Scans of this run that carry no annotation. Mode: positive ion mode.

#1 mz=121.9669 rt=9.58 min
top: m/z 121.9667
mid: m/z 96.0813

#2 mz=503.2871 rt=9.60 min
top: m/z 503.2863
high: m/z 501.3410; 231.9834
mid: m/z 501.3748; 343.1439; 199.1341; 445.3233; 500.3459; 501.2549; 315.1145; 341.1435; 116.9947; 148.0891; 191.1390; 487.2661; 141.0699; 464.3848; 501.4100; 165.0910; 457.2874; 217.1916; 285.1617

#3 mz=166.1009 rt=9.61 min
top: m/z 166.0976; 124.0876
mid: m/z 84.0434; 125.0697; 125.0907; 148.0848
low: m/z 150.0565; 150.0864; 83.0625; 124.0668; 107.0614; 109.0744; 123.0735; 126.0750

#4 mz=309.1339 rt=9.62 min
top: m/z 309.1309
mid: m/z 109.0133; 141.0336; 168.0850; 177.1633; 280.1626; 292.9955; 307.2737

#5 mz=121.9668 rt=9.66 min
top: m/z 121.9669
mid: m/z 85.9583

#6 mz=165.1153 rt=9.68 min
top: m/z 124.0873
high: m/z 165.1121; 83.0581
mid: m/z 84.0435; 148.0853; 123.0945; 82.0305; 81.0401

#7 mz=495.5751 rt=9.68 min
top: m/z 495.5686
high: m/z 98.9830
mid: m/z 457.3363
low: m/z 453.3351; 493.2243; 493.5500; 437.2226; 435.3614; 284.8277; 275.2066; 356.1467; 324.9799; 338.3374; 434.3405; 477.3957; 375.2185; 451.0097; 285.1472; 454.3418; 203.1256; 242.2838; 247.1661

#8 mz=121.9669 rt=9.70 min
top: m/z 121.9668
low: m/z 82.0626; 95.0582; 83.0625

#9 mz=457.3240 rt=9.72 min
top: m/z 455.3273; 227.9565
high: m/z 437.3667; 361.8370; 119.0831; 188.0387; 233.0235; 411.2585; 290.9527; 386.9936; 401.1849; 453.2816; 90.9772; 163.1534; 372.9678; 454.3073; 290.1169; 415.0147; 406.1452

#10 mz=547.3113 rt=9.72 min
top: m/z 479.3203
high: m/z 547.3099
mid: m/z 545.3674; 544.9201; 190.9032; 250.2529; 379.1122; 480.3338; 113.0734; 283.2281; 311.1407; 488.3586
low: m/z 149.0740; 371.2322; 378.3053; 401.3479; 233.0799; 416.7821; 334.9071; 425.1178; 503.5092; 372.2301

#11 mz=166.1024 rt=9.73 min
top: m/z 124.0872
mid: m/z 148.0880; 84.0435; 149.0917; 125.0903
low: m/z 125.0712; 123.9585; 83.0594; 136.8765

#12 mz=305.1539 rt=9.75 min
top: m/z 305.1545
mid: m/z 113.0610; 189.1672; 212.2388
low: m/z 190.0183

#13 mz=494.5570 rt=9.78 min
top: m/z 98.9847
high: m/z 457.3506; 435.3563; 453.3374; 242.2899; 170.0330
mid: m/z 245.2268; 429.0528; 151.8080; 457.3119; 267.1727; 479.8272; 270.3146; 305.2232; 492.2491; 380.2106; 492.5296; 137.0964; 148.0062; 227.2331; 451.4021; 466.1120

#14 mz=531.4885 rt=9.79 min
top: m/z 531.4875
mid: m/z 529.3765
low: m/z 226.9579; 367.3586; 529.3361; 528.4625; 90.9708; 184.9280; 461.2097; 529.5251; 232.0670; 102.0696; 80.9476; 100.0744; 366.9938; 85.0855; 198.1139; 475.9540; 528.4070; 529.2993; 529.4652; 369.2256

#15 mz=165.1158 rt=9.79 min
top: m/z 124.0854
high: m/z 148.0869; 125.0871
mid: m/z 83.0592; 123.0914; 147.0921

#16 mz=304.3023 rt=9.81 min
top: m/z 304.3044
high: m/z 302.3032; 272.1896; 226.1268; 212.2426; 94.0636; 132.9895; 231.1327; 289.1183
mid: m/z 287.0758; 190.0212

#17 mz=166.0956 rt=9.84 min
top: m/z 166.0974; 124.0874
mid: m/z 125.0888; 84.0439; 148.0880
low: m/z 149.0888; 125.0696; 109.0799; 107.0568

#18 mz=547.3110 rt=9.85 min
top: m/z 479.3246; 480.3248
high: m/z 545.3990; 311.1376; 545.3737
mid: m/z 545.3259; 335.9521; 547.3091; 481.3206; 480.1557; 545.0852; 124.9364; 500.5129; 516.2729; 543.5732; 142.9478; 412.3315; 385.1703; 350.9564; 508.3454; 218.9232; 400.7380

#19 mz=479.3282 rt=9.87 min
top: m/z 479.3244
mid: m/z 98.9838; 124.9374; 311.1389
low: m/z 184.8894; 97.1007; 284.0292; 419.2794; 421.2230; 431.3618; 80.9465; 123.1211; 140.9723; 200.1999; 423.1960; 435.3556; 312.0748; 431.2270; 139.9893; 432.3484; 314.1570; 433.3571

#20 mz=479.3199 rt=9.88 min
top: m/z 479.3250
mid: m/z 98.9839; 311.1455
low: m/z 124.9373; 437.3686; 477.2935; 164.1068; 424.1435; 477.2304; 421.6981; 85.1006; 306.0564; 133.1020; 209.0772; 254.0449; 319.1162; 270.3123; 221.1187; 242.2486; 329.1618; 432.3305; 465.2306

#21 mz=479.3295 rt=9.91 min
top: m/z 479.3237
mid: m/z 98.9844; 311.1408
low: m/z 242.2833; 267.1750; 124.9393; 239.1478; 407.1637; 477.2915; 357.0131; 116.9986; 151.0773; 142.9525; 276.0381; 205.0071; 435.3679; 477.3826; 166.0614; 228.2277; 256.2815; 461.3651; 80.9456

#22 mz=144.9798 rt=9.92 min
top: m/z 121.9659
high: m/z 144.9826
mid: m/z 131.9618
low: m/z 123.9655; 122.9708

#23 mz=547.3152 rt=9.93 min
top: m/z 479.3247
high: m/z 480.3291
mid: m/z 547.3107; 545.3857; 311.1355; 114.0640; 418.2975; 408.8731; 436.9646; 497.3333; 287.7543; 464.2257; 528.9741; 191.9036
low: m/z 190.0248; 309.3067; 507.2970; 544.3901; 101.0721; 323.1530; 543.3884; 236.1332

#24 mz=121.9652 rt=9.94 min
top: m/z 121.9659
low: m/z 103.9558; 93.0687

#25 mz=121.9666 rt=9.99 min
top: m/z 121.9662
low: m/z 95.0614

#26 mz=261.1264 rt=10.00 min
top: m/z 261.1302
mid: m/z 159.0753; 138.1070; 221.1098; 147.0488; 246.0871
low: m/z 259.1189

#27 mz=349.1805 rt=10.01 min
top: m/z 349.1841
mid: m/z 347.1824; 311.3477; 315.3121; 158.9634; 227.1939; 239.1358; 211.0419; 347.1142
low: m/z 303.9041

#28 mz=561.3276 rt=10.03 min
top: m/z 561.3235; 559.3810
high: m/z 559.5161
mid: m/z 264.2703; 546.5289; 124.0911; 558.4460; 310.3231; 123.0290; 374.9936; 512.3578; 558.2836; 388.9282; 104.0450; 139.0968; 558.3180; 239.9772; 101.0952
low: m/z 247.2303; 264.2268; 291.1696; 299.3116

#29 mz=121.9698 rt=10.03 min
top: m/z 121.9659
low: m/z 103.9618; 80.0480

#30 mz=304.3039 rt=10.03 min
top: m/z 302.3016; 212.2383; 91.0527; 148.0933; 263.0162; 147.0105
high: m/z 101.0702; 261.1442; 262.1971; 287.1529; 189.0255

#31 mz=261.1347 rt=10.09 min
top: m/z 261.1311
mid: m/z 90.9759; 149.0684
low: m/z 206.0226

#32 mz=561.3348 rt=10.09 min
top: m/z 559.3817
high: m/z 559.5051
mid: m/z 90.9754; 515.3240; 480.3260; 558.4615; 490.9514; 158.9651; 479.3210; 258.9202; 310.3096; 519.2531; 185.1192; 357.2004; 445.2762; 296.2632; 457.2762; 558.9734; 559.6038; 411.2760; 161.0889; 259.0394

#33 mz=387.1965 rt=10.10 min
top: m/z 387.1972; 385.2524
mid: m/z 319.0002; 177.1168; 341.1925; 356.2759; 385.3006; 369.3835; 190.0161; 329.1573; 369.3567; 82.9441; 371.2371
low: m/z 153.0268; 223.0619; 299.1520

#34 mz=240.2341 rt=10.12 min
top: m/z 240.2359; 198.2204; 212.1690
high: m/z 195.1211; 126.0277; 111.1251; 165.1272; 99.1044; 111.0488; 212.2390

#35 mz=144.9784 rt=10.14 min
top: m/z 121.9664
high: m/z 144.9816; 131.9621
low: m/z 123.9617; 133.9607

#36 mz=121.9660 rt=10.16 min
top: m/z 121.9656
low: m/z 83.0582

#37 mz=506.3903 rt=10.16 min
top: m/z 503.2819
high: m/z 504.2826; 339.1669
mid: m/z 504.5326; 99.0785; 355.2805; 504.5005; 270.9759; 323.3052; 503.1257; 233.0300; 249.0980; 300.9836; 341.2094; 226.9568; 245.0438; 437.0590; 440.9608; 198.0834; 217.0844; 283.1523; 429.3131

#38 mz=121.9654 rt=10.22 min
top: m/z 121.9656
mid: m/z 122.0973; 122.0691

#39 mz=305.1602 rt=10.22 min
top: m/z 305.1588
mid: m/z 212.2348; 303.1426; 91.0538; 165.0790; 167.0984; 177.1098; 190.0188; 148.0104; 104.0096; 303.2190; 213.2392; 258.9977; 87.9739
low: m/z 191.0185; 303.3055; 163.1111

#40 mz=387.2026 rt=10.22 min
top: m/z 387.2018
high: m/z 385.2782
mid: m/z 216.9342; 82.9461; 341.1841; 168.0381; 320.9482; 367.1376; 184.8880; 295.1942; 322.2711

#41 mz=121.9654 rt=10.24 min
top: m/z 121.9665
low: m/z 106.0641; 103.9533

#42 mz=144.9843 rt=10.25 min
top: m/z 121.9664
high: m/z 144.9826
mid: m/z 131.9624
low: m/z 123.9631; 122.9681; 132.9622

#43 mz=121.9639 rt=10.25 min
top: m/z 121.9670
mid: m/z 103.9543

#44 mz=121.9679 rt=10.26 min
top: m/z 121.9666
low: m/z 83.0571

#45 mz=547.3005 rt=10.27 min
top: m/z 479.3226; 480.3236
mid: m/z 311.1283; 497.3342; 426.2548; 481.3296; 418.8109; 198.0316; 545.3501; 545.2617; 101.0644; 298.3460; 176.0679; 410.8495; 508.3468; 545.4554; 124.9399; 198.9567; 544.5352; 285.1142; 433.9877; 480.1499

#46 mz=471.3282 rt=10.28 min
top: m/z 471.3351
mid: m/z 468.4200; 340.9121; 468.5487; 187.0321; 374.9822; 229.2158; 162.9963; 425.2667; 469.2845; 170.0309; 267.7830; 147.0191; 258.9995; 404.9569; 425.3304; 428.8972; 467.5356; 468.4746; 469.2241
low: m/z 90.9763; 205.1177

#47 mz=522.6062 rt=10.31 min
top: m/z 522.5990
high: m/z 520.5822
mid: m/z 479.3260; 480.3311; 216.9228; 283.1664
low: m/z 397.0393; 354.9711; 122.9322; 82.0251; 131.0733; 277.1789; 386.0229; 218.9300; 296.2467; 190.9021; 226.9229; 296.2982; 191.0004; 250.9868; 252.8781; 388.9431

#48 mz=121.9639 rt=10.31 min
top: m/z 121.9658
mid: m/z 122.0939; 122.0689
low: m/z 121.9442

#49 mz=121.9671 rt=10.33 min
top: m/z 121.9660
low: m/z 79.0529

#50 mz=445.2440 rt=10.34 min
top: m/z 445.2390; 443.2965
high: m/z 443.3317
mid: m/z 399.2307; 233.0307; 443.2253; 279.1049; 315.1140; 371.2881; 397.2651; 80.9501
low: m/z 405.1853; 170.0307; 211.0160; 375.2153; 295.1864; 145.0784; 376.9260; 442.3771

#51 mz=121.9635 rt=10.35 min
top: m/z 121.9657
mid: m/z 107.0596

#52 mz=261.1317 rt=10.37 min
top: m/z 261.1306
mid: m/z 90.9745; 176.0809; 178.1233; 161.9121; 139.0831
low: m/z 175.1114; 222.0900

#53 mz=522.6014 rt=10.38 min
top: m/z 522.5994
mid: m/z 479.3264; 520.5815; 288.9438; 385.7725; 480.3103; 270.3074
low: m/z 159.9746; 519.5546; 235.1313; 269.8297; 175.1142; 403.2935; 405.3055; 226.9454; 440.9661; 458.1111; 204.9658; 520.3584; 417.2428; 520.2675; 508.4423

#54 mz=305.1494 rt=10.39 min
top: m/z 91.0544; 170.0294; 303.1537; 212.2397
high: m/z 191.0715; 151.0098; 303.3092; 186.1770; 168.0378
mid: m/z 132.9864

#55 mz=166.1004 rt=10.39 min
top: m/z 166.0990; 124.0866
mid: m/z 125.0738; 148.0854; 107.0657
low: m/z 150.0653; 124.1312; 123.0785; 149.0820

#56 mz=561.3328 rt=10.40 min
top: m/z 559.3843; 559.5165
high: m/z 124.0851
mid: m/z 516.3328; 310.3149; 180.1179; 369.2239; 559.4741; 559.5811; 228.2611; 558.3167; 558.4070; 497.0151; 429.2813; 558.1296; 123.0937; 463.1706; 249.1395; 158.9571; 559.1211; 435.3657; 457.2696

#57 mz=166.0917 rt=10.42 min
top: m/z 124.0870
mid: m/z 148.0860; 90.9086; 148.0597
low: m/z 126.1050; 83.0587; 149.0870

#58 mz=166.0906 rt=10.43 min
top: m/z 124.0880
mid: m/z 125.0718; 84.0427; 125.0865; 124.1104; 149.0836; 131.9688; 111.0919; 109.0745; 150.0673; 106.9050; 138.1133

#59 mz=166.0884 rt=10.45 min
top: m/z 124.0880
mid: m/z 83.0616; 125.0866; 80.9454; 80.0493
low: m/z 126.0044

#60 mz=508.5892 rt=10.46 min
top: m/z 508.5831
high: m/z 506.5667
mid: m/z 468.0385; 170.0282; 285.3295; 294.1355; 444.5314; 505.3350; 311.1348; 506.3300; 163.0750; 272.0721; 447.2824; 238.2549; 85.0289; 233.0271; 329.1772; 438.1882; 505.2800; 269.0732; 324.9559; 441.3496

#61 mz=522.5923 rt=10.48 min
top: m/z 522.6000
high: m/z 520.5759
mid: m/z 479.3210; 270.3122; 124.9377; 480.3178; 405.1949; 266.2760
low: m/z 158.9614; 218.9211; 281.0520; 298.3436; 182.8559; 311.3318; 501.3247; 90.9780; 159.1123; 235.1387; 479.7953; 507.4570; 386.9749; 388.2168

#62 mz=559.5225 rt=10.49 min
top: m/z 559.5189
mid: m/z 87.0449; 311.2852; 513.3727; 279.0825; 90.9767; 430.8220; 339.3379; 557.9290; 286.8222; 268.9800; 168.0376; 379.1282; 497.3142; 519.3141; 305.1054; 499.3498; 449.0606; 556.3452; 437.1839; 473.2749; 516.3274

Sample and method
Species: Homo sapiens
MS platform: maXis impact HD
Method: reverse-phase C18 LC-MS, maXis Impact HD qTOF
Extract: 90% ethanol-water
Material: stool (fecal swab)
Dataset: American Gut Phase 1 - Metabolomics
Repository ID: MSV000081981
